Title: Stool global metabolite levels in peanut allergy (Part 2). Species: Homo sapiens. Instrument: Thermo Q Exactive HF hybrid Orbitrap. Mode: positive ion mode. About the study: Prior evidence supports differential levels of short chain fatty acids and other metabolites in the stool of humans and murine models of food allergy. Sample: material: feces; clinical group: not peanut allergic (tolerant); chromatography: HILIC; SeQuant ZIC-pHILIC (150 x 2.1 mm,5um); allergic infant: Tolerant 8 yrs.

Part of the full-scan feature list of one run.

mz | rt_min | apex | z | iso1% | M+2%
208.0978 | 6.29 | 1.6e5 | - | - | -
163.0506 | 6.29 | 1.4e5 | - | - | -
310.1484 | 6.29 | 1.3e5 | - | - | -
229.0981 | 6.31 | 3.4e5 | - | - | -
213.1058 | 6.31 | 3.3e5 | - | - | -
169.0975 | 6.31 | 3.2e5 | - | - | -
171.1495 | 6.31 | 2.9e5 | - | - | -
196.0973 | 6.31 | 2.8e5 | - | - | -
328.1375 | 6.31 | 2.6e5 | - | - | -
227.1381 | 6.31 | 2.1e5 | - | - | -
211.1085 | 6.31 | 1.8e5 | - | - | -
226.0676 | 6.31 | 1.6e5 | - | - | -
298.1774 | 6.31 | 1.5e5 | - | - | -
164.0675 | 6.31 | 1.5e5 | - | - | -
259.1302 | 6.31 | 1.5e5 | - | - | -
197.1288 | 6.31 | 1.4e5 | - | - | -
218.1393 | 6.31 | 1.4e5 | - | - | -
189.0954 | 6.31 | 1.4e5 | - | - | -
208.1185 | 6.34 | 4.7e5 | - | - | -
260.1615 | 6.34 | 3.9e5 | - | - | -
269.1121 | 6.34 | 3.4e5 | 1 | 21 | -
214.0687 | 6.34 | 2.9e5 | - | - | -
269.1142 | 6.34 | 2.9e5 | 1 | 25 | -
111.0447 | 6.34 | 2.3e5 | - | - | -
167.0856 | 6.34 | 2.3e5 | - | - | -
126.0555 | 6.34 | 2.2e5 | - | - | -
157.0614 | 6.34 | 2.1e5 | - | - | -
178.0866 | 6.34 | 1.9e5 | - | - | -
167.0916 | 6.34 | 1.5e5 | - | - | -
210.0765 | 6.34 | 1.4e5 | - | - | -
254.1244 | 6.36 | 4.7e5 | - | - | -
245.0944 | 6.36 | 3.5e5 | - | - | -
259.1277 | 6.36 | 1.9e5 | - | - | -
297.1430 | 6.36 | 1.7e5 | - | - | -
267.1215 | 6.36 | 1.4e5 | - | - | -
114.0918 | 6.39 | 7.9e5 | - | - | -
150.1130 | 6.39 | 4.6e5 | - | - | -
208.0608 | 6.39 | 4.1e5 | - | - | -
191.0915 | 6.39 | 2.4e5 | - | - | -
130.0867 | 6.39 | 2.2e5 | - | - | -
246.1459 | 6.39 | 1.8e5 | - | - | -
137.0593 | 6.39 | 1.8e5 | - | - | -
216.1235 | 6.39 | 1.7e5 | - | - | -
222.0983 | 6.39 | 1.7e5 | - | - | -
210.1133 | 6.39 | 1.6e5 | - | - | -
302.1582 | 6.39 | 1.5e5 | - | - | -
213.1068 | 6.41 | 6.9e5 | - | - | -
214.1078 | 6.41 | 6.3e5 | - | - | -
245.0965 | 6.41 | 4.2e5 | - | - | -
254.1225 | 6.41 | 4.1e5 | - | - | -
192.0871 | 6.41 | 3.1e5 | - | - | -
158.1180 | 6.41 | 2.2e5 | - | - | -
148.0610 | 6.41 | 2.2e5 | - | - | -
259.0803 | 6.41 | 1.8e5 | - | - | -
168.1022 | 6.41 | 1.8e5 | - | - | -
267.1241 | 6.41 | 1.7e5 | - | - | -
325.1739 | 6.41 | 1.7e5 | - | - | -
126.0667 | 6.41 | 1.6e5 | - | - | -
277.1197 | 6.41 | 1.6e5 | - | - | -
285.1346 | 6.41 | 1.4e5 | - | - | -
176.0709 | 6.41 | 1.4e5 | - | - | -
124.0763 | 6.44 | 2.0e5 | - | - | -
302.1615 | 6.44 | 1.7e5 | - | - | -
144.9827 | 6.46 | 3.6e5 | - | - | -
195.1133 | 6.46 | 2.7e5 | - | - | -
192.0873 | 6.46 | 1.9e5 | - | - | -
325.1774 | 6.46 | 1.9e5 | - | - | -
93.0553 | 6.46 | 1.6e5 | - | - | -
189.0958 | 6.46 | 1.4e5 | - | - | -
208.1184 | 6.48 | 5.9e5 | - | - | -
218.0851 | 6.48 | 4.4e5 | - | - | -
260.0929 | 6.48 | 4.3e5 | - | - | -
260.0908 | 6.48 | 3.9e5 | - | - | -
202.1078 | 6.48 | 3.6e5 | - | - | -
184.0610 | 6.48 | 3.2e5 | - | - | -
149.1007 | 6.48 | 2.3e5 | - | - | -
192.0660 | 6.48 | 2.3e5 | - | - | -
132.1024 | 6.48 | 2.2e5 | - | - | -
237.0877 | 6.48 | 2.2e5 | - | - | -
214.1288 | 6.48 | 2.1e5 | - | - | -
264.0994 | 6.48 | 1.7e5 | - | - | -
146.9808 | 6.48 | 1.6e5 | - | - | -
219.0840 | 6.48 | 1.5e5 | - | - | -
193.1075 | 6.48 | 1.5e5 | - | - | -
289.1761 | 6.48 | 1.3e5 | - | - | -
191.0919 | 6.51 | 3.5e5 | - | - | -
188.1287 | 6.51 | 2.9e5 | - | - | -
209.1029 | 6.51 | 2.9e5 | - | - | -
213.0991 | 6.51 | 2.1e5 | - | - | -
225.1243 | 6.51 | 2.0e5 | - | - | -
124.0764 | 6.51 | 1.6e5 | - | - | -
214.0915 | 6.51 | 1.5e5 | - | - | -
90.0557 | 6.53 | 2.9e5 | - | - | -
171.0368 | 6.53 | 2.5e5 | - | - | -
277.1170 | 6.53 | 1.9e5 | - | - | -
203.0894 | 6.53 | 1.9e5 | - | - | -
130.0869 | 6.53 | 1.7e5 | - | - | -
167.0816 | 6.53 | 1.5e5 | - | - | -
181.1074 | 6.56 | 5.8e5 | - | - | -
237.0857 | 6.56 | 4.8e5 | - | - | -
171.1170 | 6.56 | 3.1e5 | - | - | -
264.0968 | 6.56 | 2.4e5 | - | - | -
229.1469 | 6.56 | 2.1e5 | - | - | -
165.0222 | 6.56 | 2.0e5 | - | - | -
216.1234 | 6.56 | 2.0e5 | - | - | -
255.1441 | 6.56 | 1.8e5 | - | - | -
219.0853 | 6.56 | 1.7e5 | - | - | -
264.0912 | 6.56 | 1.7e5 | - | - | -
258.1462 | 6.56 | 1.4e5 | - | - | -
213.0874 | 6.58 | 4.7e5 | - | - | -
216.1059 | 6.58 | 4.5e5 | - | - | -
178.1078 | 6.58 | 4.0e5 | - | - | -
159.0769 | 6.58 | 2.9e5 | - | - | -
214.1194 | 6.58 | 2.1e5 | - | - | -
166.1110 | 6.58 | 2.1e5 | - | - | -
283.1023 | 6.58 | 1.6e5 | - | - | -
254.1400 | 6.58 | 1.5e5 | - | - | -
258.1437 | 6.58 | 1.5e5 | - | - | -
155.0706 | 6.58 | 1.5e5 | - | - | -
349.1586 | 6.58 | 1.5e5 | - | - | -
379.2981 | 6.58 | 1.4e5 | - | - | -
164.0711 | 6.58 | 1.4e5 | - | - | -
200.1034 | 6.61 | 4.6e5 | - | - | -
173.0924 | 6.61 | 4.6e5 | - | - | -
322.1512 | 6.61 | 4.1e5 | - | - | -
202.1076 | 6.61 | 3.4e5 | - | - | -
322.1482 | 6.61 | 3.3e5 | - | - | -
192.1232 | 6.61 | 3.2e5 | - | - | -
187.1082 | 6.61 | 2.7e5 | - | - | -
231.1716 | 6.61 | 2.6e5 | - | - | -
158.1182 | 6.61 | 2.2e5 | - | - | -
231.1695 | 6.61 | 2.0e5 | - | - | -
296.1114 | 6.61 | 1.8e5 | - | - | -
262.1273 | 6.61 | 1.7e5 | - | - | -
203.1030 | 6.63 | 7.3e5 | 1 | 9 | -
182.0816 | 6.63 | 6.0e5 | - | - | -
167.0699 | 6.63 | 4.5e5 | - | - | -
189.0874 | 6.63 | 3.6e5 | - | - | -
193.1072 | 6.63 | 2.5e5 | - | - | -
172.0740 | 6.63 | 2.5e5 | - | - | -
201.0873 | 6.63 | 2.5e5 | - | - | -
214.1179 | 6.63 | 2.1e5 | - | - | -
254.1374 | 6.63 | 1.4e5 | - | - | -
135.0658 | 6.66 | 1.6e5 | - | - | -
194.0850 | 6.68 | 4.8e5 | - | - | -
296.1145 | 6.68 | 2.3e5 | - | - | -
237.1588 | 6.71 | 3.4e5 | 1 | 22 | -
237.1608 | 6.71 | 3.2e5 | 1 | 23 | -
213.1232 | 6.71 | 2.8e5 | - | - | -
272.1142 | 6.71 | 1.9e5 | - | - | -
86.0607 | 6.71 | 1.7e5 | - | - | -
281.1511 | 6.71 | 1.7e5 | - | - | -
273.1935 | 6.71 | 1.6e5 | - | - | -
256.1280 | 6.71 | 1.6e5 | - | - | -
268.1168 | 6.71 | 1.4e5 | - | - | -
231.1340 | 6.74 | 6.6e5 | - | - | -
250.1812 | 6.74 | 3.8e5 | 1 | 18 | -
218.1023 | 6.74 | 3.7e5 | - | - | -
151.1236 | 6.74 | 3.0e5 | - | - | -
175.1082 | 6.74 | 2.2e5 | - | - | -
185.1111 | 6.76 | 7.1e5 | - | - | -
221.1018 | 6.76 | 7.0e5 | 1 | 9 | 17
203.0916 | 6.76 | 6.8e5 | - | - | -
111.0559 | 6.76 | 2.8e5 | - | - | -
199.0830 | 6.76 | 2.0e5 | - | - | -
209.0672 | 6.76 | 2.0e5 | - | - | -
273.1908 | 6.76 | 1.7e5 | - | - | -
251.1404 | 6.76 | 1.6e5 | - | - | -
203.1028 | 6.79 | 5.8e5 | - | - | -
166.0471 | 6.79 | 3.1e5 | - | - | -
273.0888 | 6.79 | 1.4e5 | - | - | -
186.1130 | 6.82 | 7.7e5 | - | - | -
273.1431 | 6.82 | 5.1e5 | - | - | -
240.0875 | 6.82 | 4.7e5 | - | - | -
250.1791 | 6.82 | 3.6e5 | 1 | 19 | -
245.1486 | 6.82 | 3.4e5 | - | - | -
218.1023 | 6.82 | 3.2e5 | - | - | -
193.1077 | 6.82 | 2.7e5 | - | - | -
313.1478 | 6.82 | 2.6e5 | - | - | -
247.1093 | 6.82 | 2.4e5 | - | - | -
198.0770 | 6.82 | 2.3e5 | - | - | -
376.1988 | 6.82 | 2.2e5 | - | - | -
213.1240 | 6.82 | 2.1e5 | - | - | -
204.1606 | 6.82 | 1.6e5 | - | - | -
256.1304 | 6.82 | 1.5e5 | - | - | -
236.1130 | 6.84 | 7.6e5 | - | - | -
168.0150 | 6.84 | 7.2e5 | - | - | -
291.1901 | 6.84 | 6.0e5 | - | - | -
113.0602 | 6.84 | 5.6e5 | - | - | -
97.0290 | 6.84 | 5.3e5 | - | - | -
228.0986 | 6.84 | 5.0e5 | - | - | -
164.0923 | 6.84 | 4.5e5 | - | - | -
313.1510 | 6.84 | 3.3e5 | - | - | -
376.1945 | 6.84 | 3.1e5 | - | - | -
214.1081 | 6.84 | 3.1e5 | - | - | -
272.1113 | 6.84 | 2.6e5 | - | - | -
275.1966 | 6.84 | 2.3e5 | - | - | -
245.1145 | 6.84 | 2.2e5 | - | - | -
336.1330 | 6.84 | 2.2e5 | - | - | -
223.1441 | 6.84 | 2.1e5 | - | - | -
